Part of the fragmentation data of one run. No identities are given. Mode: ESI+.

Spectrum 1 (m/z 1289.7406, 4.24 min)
337.251	7
462.267	100
463.270	27
464.268	8
480.278	75
481.281	21
482.280	6
498.288	75
499.291	22
500.288	6
516.299	39
517.302	10
518.300	3
1013.579	4
1031.591	60
1032.596	33
1033.595	17
1034.596	5

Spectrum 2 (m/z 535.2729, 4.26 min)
126.022	13
147.114	3
148.003	36
199.149	6
208.062	10
209.130	4
213.162	5
227.143	8
227.178	5
229.158	4
319.238	10
320.247	4
337.251	41
338.255	12
352.157	3
395.255	14
413.267	15
462.267	100
463.272	34
464.270	9
480.279	10
481.241	4
484.249	22
485.250	4
500.214	28
501.217	7
502.217	5
502.259	13
518.224	16
519.231	5
520.272	12

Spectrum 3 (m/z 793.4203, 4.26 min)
126.022	5
208.063	3
227.143	5
275.139	3
319.242	6
337.251	27
338.256	7
462.268	100
463.270	31
464.268	9
480.277	19
481.279	6
498.286	4
500.213	31
501.217	11
518.224	14
519.229	5
536.231	4
538.276	3
554.247	14
555.248	4

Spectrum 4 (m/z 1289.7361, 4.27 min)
337.251	7
462.267	100
463.271	29
464.269	8
480.278	77
481.281	21
482.279	7
498.288	77
499.291	23
500.290	7
516.299	40
517.302	11
518.302	4
1013.581	4
1031.592	59
1032.594	33
1033.594	17
1034.594	6

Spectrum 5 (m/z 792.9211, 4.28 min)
126.022	5
208.062	4
227.140	4
275.142	6
319.243	7
337.252	28
338.258	8
462.267	100
463.269	34
464.269	11
480.279	21
481.282	6
498.290	7
500.213	32
501.218	11
502.220	4
518.225	13
519.227	4
536.237	6
554.247	16
555.249	4

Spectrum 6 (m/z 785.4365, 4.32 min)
126.023	3
148.004	8
319.239	6
337.253	21
338.255	7
395.256	4
413.266	11
462.267	100
463.269	24
464.271	9
480.278	26
481.280	7
484.249	11
498.288	10
502.260	19
503.266	5
520.269	27
521.274	9
538.281	66
539.285	23
540.283	9

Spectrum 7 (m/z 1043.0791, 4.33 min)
337.251	12
338.257	3
462.267	100
463.271	29
464.268	7
480.278	57
481.281	14
482.277	5
498.288	39
499.289	11
500.292	3
516.301	21
517.298	6
520.272	9
521.274	3
538.281	61
539.284	19
540.284	6
1031.597	17
1032.596	10
1033.604	4

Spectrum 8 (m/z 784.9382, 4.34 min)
126.022	3
148.003	5
227.142	3
319.241	6
337.252	28
338.257	9
395.259	8
413.265	12
414.269	6
462.266	100
463.269	28
464.266	9
480.278	22
481.280	9
484.251	13
485.252	3
498.287	11
502.260	20
503.263	5
520.271	28
521.271	9
538.280	68
539.285	23
540.281	8

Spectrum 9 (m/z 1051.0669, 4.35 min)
337.251	13
462.267	100
463.270	30
464.271	10
480.277	48
481.279	14
482.281	5
498.288	33
499.288	10
500.215	5
516.298	15
517.306	4
518.224	4
520.271	7
538.281	38
539.285	13
554.245	8
961.469	5
997.500	4
1015.511	4
1016.511	4
1031.592	8
1032.598	5
1033.521	11
1034.513	4

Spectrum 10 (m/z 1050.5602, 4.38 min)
337.252	17
338.259	3
462.267	100
463.270	24
464.267	9
480.278	40
481.280	14
482.275	4
498.289	30
499.292	9
500.215	6
502.256	5
516.300	15
517.299	5
518.223	3
520.271	9
538.281	53
539.283	16
540.286	5
554.246	8
560.261	3
961.475	5
1031.591	10
1032.602	6
1033.516	7
1033.587	3
1034.509	4

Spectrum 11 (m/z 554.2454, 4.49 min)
86.099	4
110.071	3
120.078	4
136.075	3
215.140	3
244.064	5
341.249	12
359.254	4
382.190	2
455.312	3
504.244	2
518.225	5
520.242	3
536.231	17
537.234	5
538.246	8
539.257	3
551.284	3
552.229	4
554.247	100

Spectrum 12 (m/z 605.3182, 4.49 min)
120.080	5
180.101	3
199.178	4
229.155	10
303.166	4
357.181	100
358.186	53
359.189	12
431.278	4
480.255	4
481.257	10
482.264	10
483.273	9
484.274	4
522.272	3
524.238	3
542.254	4

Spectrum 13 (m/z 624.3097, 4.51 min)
247.111	3
477.990	4
540.006	11
558.016	4
622.029	100

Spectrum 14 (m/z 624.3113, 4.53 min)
477.989	4
540.007	11
558.016	4
622.029	100

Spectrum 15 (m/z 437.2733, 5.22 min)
135.117	4
141.089	4
145.100	9
147.116	3
185.132	5
199.146	7
211.148	3
213.164	9
215.179	4
227.180	6
245.155	7
254.203	10
261.181	5
273.181	4
305.098	4
320.241	4
355.262	100
356.265	26
357.272	4
373.152	4
389.157	9
393.157	4
405.152	6
407.168	22
408.173	6
409.182	51
410.187	17
411.183	5
425.179	7
426.192	5
427.195	32
428.195	17
429.232	4

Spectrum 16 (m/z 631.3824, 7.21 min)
151.076	5
199.020	10
325.235	4
455.348	100
456.352	34
457.357	4
631.382	38

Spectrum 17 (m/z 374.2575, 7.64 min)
81.070	6
95.087	4
109.100	4
110.104	3
112.991	4
121.102	3
131.002	29
133.100	4
149.011	24
167.022	13
197.120	6
206.125	6
263.237	7
319.192	19
320.199	5
337.204	100
338.206	18
355.212	9

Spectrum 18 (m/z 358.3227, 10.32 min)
203.145	14
205.158	5
217.157	7
219.174	100
220.180	11
273.222	16
343.299	18

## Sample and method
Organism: Mus musculus
Instrument: impact
Method: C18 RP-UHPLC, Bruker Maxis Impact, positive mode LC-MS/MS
